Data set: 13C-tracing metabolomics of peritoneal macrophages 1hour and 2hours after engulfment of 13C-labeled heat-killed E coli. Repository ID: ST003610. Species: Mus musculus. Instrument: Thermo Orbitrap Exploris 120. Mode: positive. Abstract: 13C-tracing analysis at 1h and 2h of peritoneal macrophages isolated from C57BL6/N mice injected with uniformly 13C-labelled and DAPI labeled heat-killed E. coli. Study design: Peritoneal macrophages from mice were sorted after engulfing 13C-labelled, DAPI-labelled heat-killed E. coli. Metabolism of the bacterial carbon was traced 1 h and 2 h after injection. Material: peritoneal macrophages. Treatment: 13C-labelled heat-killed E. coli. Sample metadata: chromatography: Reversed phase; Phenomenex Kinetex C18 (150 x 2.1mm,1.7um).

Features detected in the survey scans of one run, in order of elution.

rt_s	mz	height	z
129	821.524	2.2e5	1
129	473.265	2.2e5	-
129	370.368	2.1e5	1
129	422.256	1.8e5	2
129	567.318	1.5e5	-
129	356.389	1.4e5	-
129	661.960	1.3e5	-
129	413.288	1.3e5	-
129	400.764	1.1e5	2
129	546.290	9.7e4	-
129	865.550	8.6e4	-
129	541.311	8.0e4	-
129	344.791	6.7e4	-
129	346.009	6.1e4	-
129	820.622	5.8e4	-
129	749.621	5.8e4	-
129	419.779	7.5e5	2
129	816.569	5.9e5	1
129	478.322	3.3e5	1
129	784.586	3.3e5	-
129	716.523	2.5e5	-
129	468.308	2.0e5	-
129	137.133	1.3e5	-
129	371.228	1.2e5	-
129	250.119	1.1e5	-
129	747.575	1.1e5	-
130	772.542	1.0e6	1
130	332.331	9.5e5	1
130	397.765	4.3e5	2
130	777.498	3.6e5	1
130	736.577	3.2e5	-
130	428.374	2.3e5	-
130	76.039	1.7e5	-
130	283.175	1.6e5	-
130	395.288	1.6e5	2
130	772.624	1.4e5	-
130	327.201	1.4e5	-
130	69.070	1.1e5	-
130	787.669	9.2e4	-
130	732.611	8.3e4	-
130	774.632	7.4e4	-
130	229.137	6.4e4	-
130	733.472	5.3e5	1
130	524.275	4.7e5	1
130	212.201	2.3e5	-
130	400.243	1.6e5	2
130	256.227	7.5e4	-
130	112.520	7.0e4	-
130	297.254	6.1e4	-
130	82.048	5.9e4	-
130	452.374	5.0e5	1
130	128.082	9.0e4	-
130	361.274	6.3e4	-
130	394.277	1.2e6	1
130	689.445	7.0e5	1
130	814.688	3.5e5	-
130	706.584	1.2e5	-
130	774.601	9.3e4	-
130	840.574	8.4e4	-
130	546.257	8.3e4	-
130	773.626	7.9e4	-
130	76.055	7.2e4	-
130	273.258	6.2e4	-
131	414.358	8.4e5	1
131	645.419	8.2e5	1
131	720.591	5.1e5	1
131	744.591	3.5e5	1
131	770.606	3.4e5	-
131	639.946	1.7e5	2
131	239.149	1.4e5	-
131	278.248	1.1e5	-
131	668.495	9.3e4	-
131	71.163	8.8e4	-
131	404.236	5.7e4	-
131	761.589	1.2e6	1
131	601.393	9.4e5	1
131	637.469	3.2e5	2
131	766.573	1.3e5	-
131	624.469	1.2e5	-
131	191.143	9.7e4	-
131	66.271	9.5e4	-
131	130.098	8.9e4	-
131	479.296	7.8e4	-
131	235.133	7.7e4	-
131	557.366	7.4e5	1
131	274.184	4.2e5	-
131	381.330	2.3e5	-
131	288.253	1.9e5	-
131	536.416	8.2e4	-
131	140.068	6.9e4	-
131	775.605	6.4e4	-
131	528.309	3.4e5	1
131	183.080	2.2e5	-
131	81.595	1.3e5	-
131	195.123	7.7e4	-
131	372.347	7.1e4	-
131	332.279	6.6e4	-
132	420.332	7.6e5	1
132	513.340	6.7e5	1
132	469.314	5.4e5	1
132	368.301	4.0e5	-
132	425.288	3.7e5	1
132	376.306	3.6e5	1
132	170.096	3.0e5	-
132	281.295	1.7e5	-
132	149.060	1.6e5	-
132	412.327	1.3e5	-
132	492.390	1.0e5	-
132	302.233	9.9e4	-
132	297.242	8.8e4	-
132	392.289	6.8e4	-
132	79.029	5.6e4	-
132	381.261	3.2e5	1
132	373.256	2.7e5	-
132	307.188	2.1e5	-
132	555.362	1.7e5	1
132	307.248	1.3e5	-
132	404.337	1.2e5	-
132	110.522	1.1e5	-
132	448.363	1.1e5	-
132	657.325	6.2e4	-
132	126.103	1.2e6	-
132	111.092	8.9e5	-
132	101.071	8.7e5	-
132	97.076	6.6e5	-
132	112.087	6.0e5	-
132	568.340	4.4e5	1
132	99.092	2.9e5	-
132	103.087	2.5e5	-
132	329.230	2.1e5	-
132	114.103	1.9e5	-
132	324.275	1.7e5	-
132	781.594	9.1e4	-
132	590.322	9.1e4	-
132	484.436	8.5e4	-
132	139.098	7.9e4	-
132	137.082	7.5e4	-
132	249.182	6.8e4	-
132	798.593	6.2e4	-
133	768.590	8.0e5	-
133	810.602	8.0e5	1
133	440.410	6.8e5	1
133	747.610	3.4e5	1
133	566.322	3.3e5	1
133	478.293	2.9e5	-
133	707.542	2.2e5	-
133	299.258	2.0e5	-
133	746.572	2.0e5	-
133	792.591	1.9e5	-
133	742.539	1.8e5	-
133	789.621	1.4e5	-
133	281.248	1.3e5	-
133	818.606	1.2e5	-
133	807.573	1.2e5	-
133	342.278	1.2e5	-
133	822.638	1.1e5	1
133	231.232	9.6e4	-
133	224.989	7.3e4	-
133	294.243	7.1e4	-
133	200.201	6.6e4	-
133	816.704	5.8e4	-
133	752.560	9.2e5	-
133	813.685	6.8e5	-
133	795.610	4.3e5	1
133	726.561	3.5e5	-
133	685.436	2.7e5	1
133	835.667	1.4e5	-
133	81.619	1.3e5	-
133	112.520	1.1e5	-
133	775.546	9.7e4	-
133	119.014	8.5e4	-
133	794.569	7.2e4	-
133	87.401	7.1e4	-
133	390.727	6.5e4	-
133	99.014	5.6e4	-
133	747.514	3.3e5	-
133	680.481	3.1e5	1
133	494.324	2.9e5	1
133	663.454	2.9e5	1
133	718.539	2.6e5	-
133	193.122	2.2e5	-
133	709.515	1.6e5	-
133	84.510	1.2e5	-
133	745.559	8.9e4	-
133	767.575	8.3e4	-
133	737.484	7.5e4	-
133	864.648	6.5e4	-
133	746.607	6.5e5	-
133	615.455	4.1e5	2
133	700.528	2.5e5	1
133	530.288	2.5e5	1
133	201.185	1.6e5	-
133	416.373	1.2e5	-
133	852.552	1.2e5	-
133	743.542	8.6e4	-
133	199.169	8.2e4	-
133	182.009	7.9e4	-
134	540.426	5.5e5	1
134	788.615	3.1e5	-
134	280.263	2.4e5	-
134	617.933	2.1e5	2
134	80.615	1.2e5	-
134	320.256	1.1e5	-
134	715.472	8.6e4	2
134	98.014	8.3e4	-
134	279.159	6.8e4	-
134	653.406	1.6e5	2
134	675.419	1.0e5	2
134	486.249	8.2e4	-
134	445.120	7.3e4	-
134	127.087	6.4e4	-
134	520.340	8.4e5	1
134	633.871	1.2e5	2
134	504.309	1.0e5	-
134	655.884	9.7e4	2
134	631.393	2.3e5	2
134	702.214	2.1e5	1
134	484.379	1.5e5	1
134	707.170	8.4e4	1
134	152.082	5.6e4	-
135	99.055	1.2e6	-
135	140.082	4.6e5	-
135	700.572	2.8e5	-
135	609.380	2.8e5	2
135	123.079	2.3e5	-
135	831.573	2.3e5	-
135	399.358	1.5e5	-
135	611.858	1.3e5	2
135	125.071	1.3e5	-
135	160.074	8.4e4	-
135	96.068	7.9e4	-
135	183.160	7.2e4	-
135	148.087	6.5e4	-
135	96.056	6.5e4	-
135	107.061	6.4e4	-
135	210.171	6.4e4	-
135	368.425	5.5e5	1
135	587.367	3.1e5	2
135	589.844	1.9e5	2
135	354.285	9.2e4	-
135	255.232	7.5e4	-
135	85.040	7.1e4	-
135	117.066	6.1e4	-
135	771.575	5.8e4	-
135	820.622	5.7e4	-
135	567.831	2.2e5	2
135	238.217	1.5e5	-
135	596.923	8.8e4	-
136	565.353	4.5e5	2
136	830.570	4.1e5	-
136	595.920	3.0e5	2
136	545.818	2.6e5	2
136	839.636	1.8e5	1
136	467.102	6.6e4	-
136	205.017	6.1e4	-
136	169.108	5.7e4	-
136	593.442	5.9e5	2
136	543.340	4.5e5	2
136	722.555	2.4e5	1
136	385.201	8.4e4	-
136	353.294	5.8e4	-
136	296.258	5.7e4	-
136	706.539	4.6e5	-
136	521.327	4.1e5	2
136	796.586	3.9e5	1
136	251.128	3.2e5	-
136	407.183	3.1e5	1
136	523.805	2.9e5	2
136	80.504	2.7e5	-
136	499.314	2.2e5	2
136	501.792	1.8e5	-
136	389.727	1.7e5	2
136	430.259	1.5e5	-
136	272.222	1.4e5	-
136	779.579	1.3e5	-
136	701.576	1.0e5	-
136	837.620	8.2e4	-
136	479.778	6.7e4	-
136	769.594	4.0e5	-
136	832.584	3.0e5	-
136	395.363	2.6e5	1
136	450.355	2.0e5	1
136	462.298	1.7e5	1
136	197.154	1.4e5	-
136	780.591	1.3e5	-
136	311.164	8.1e4	-
136	936.569	7.7e4	-
137	209.154	1.3e5	-
137	132.102	6.3e4	-
137	110.522	2.2e5	-
137	414.228	1.6e5	-
137	625.335	1.6e5	1
137	442.259	1.4e5	-
137	892.544	9.6e4	-
137	419.183	8.8e4	-
137	571.429	5.5e5	2
137	200.201	1.1e5	-
137	853.555	7.5e4	-
137	382.316	7.2e4	-
137	387.272	7.0e4	-
137	321.264	6.5e4	-
137	455.296	5.7e4	-
137	243.136	1.8e5	-
137	88.076	1.7e5	-
137	129.066	1.7e5	-
137	343.246	1.6e5	-
137	72.081	1.3e5	-
137	338.290	1.1e5	-
137	804.489	8.6e4	-
137	294.264	6.9e4	-
138	267.172	3.6e5	-
138	573.907	3.2e5	2
138	110.522	1.7e5	-
138	299.219	1.3e5	-
138	576.385	8.0e4	-
138	289.154	7.9e4	-
138	85.040	7.5e4	-
138	277.237	7.0e4	-
138	454.389	5.1e5	1
138	760.464	1.1e5	-
138	574.910	8.2e4	-
138	620.380	7.2e4	-
138	746.510	7.6e5	-
138	235.169	3.8e5	-
138	542.322	1.8e5	1
138	730.539	1.0e5	-
138	570.356	8.7e4	-
138	716.438	8.5e4	-
138	241.177	8.3e4	-
138	700.453	7.3e4	-
138	530.324	8.1e5	1
138	288.199	6.6e5	1
138	249.185	9.1e4	-
139	552.306	1.7e5	1
139	748.517	8.8e4	-
139	204.138	8.3e4	-
139	79.029	6.7e4	-
139	342.337	5.0e5	1
139	130.134	7.9e4	-
139	160.074	7.3e4	-
139	549.416	6.6e5	2
139	552.395	2.3e5	-
139	368.352	2.3e5	1
140	365.136	8.4e5	1
140	430.389	8.0e5	1
140	298.274	2.5e5	1
140	162.104	1.8e5	-
140	388.212	1.0e5	-
140	165.077	6.3e4	-
140	169.108	6.2e4	-
140	183.124	6.1e4	-
140	282.279	2.7e5	1
140	163.075	1.9e5	-
140	343.154	9.0e4	-
140	554.372	7.7e4	-
140	551.894	4.1e5	1
140	708.512	3.0e5	-
140	209.154	1.4e5	-
140	322.272	1.3e5	-
140	678.471	1.1e5	-
140	609.340	9.0e4	-
140	482.324	8.5e4	-
140	704.516	6.7e4	-
140	454.293	1.0e6	1
140	421.233	9.9e5	1
140	794.606	8.2e5	-
140	838.633	3.4e5	-
140	444.309	3.1e5	-
140	778.575	2.1e5	-
140	311.219	2.0e5	-
140	476.275	1.9e5	1
140	833.588	1.6e5	-
140	334.295	1.3e5	-
140	289.237	1.3e5	-
140	836.617	1.3e5	-
140	145.122	8.5e4	-
140	559.518	8.4e4	-
140	727.540	6.6e4	-
140	532.385	6.2e4	-
141	320.256	2.6e5	1
141	221.153	2.0e5	-
141	768.492	1.4e5	-
141	660.490	1.0e5	-
141	383.204	9.7e4	-
141	343.332	6.1e4	-
141	616.463	2.1e5	1
141	110.522	1.7e5	-
141	444.332	7.0e4	-
141	449.287	6.6e4	-
141	621.419	6.4e4	-
141	572.437	3.0e5	1
141	193.145	1.3e5	-
141	360.363	1.1e5	-
141	321.251	1.0e5	-
141	400.306	9.1e4	-
141	299.269	6.6e4	-
141	182.140	6.3e4	-
141	537.536	6.0e4	-
141	361.235	1.5e5	-
141	112.520	1.3e5	-
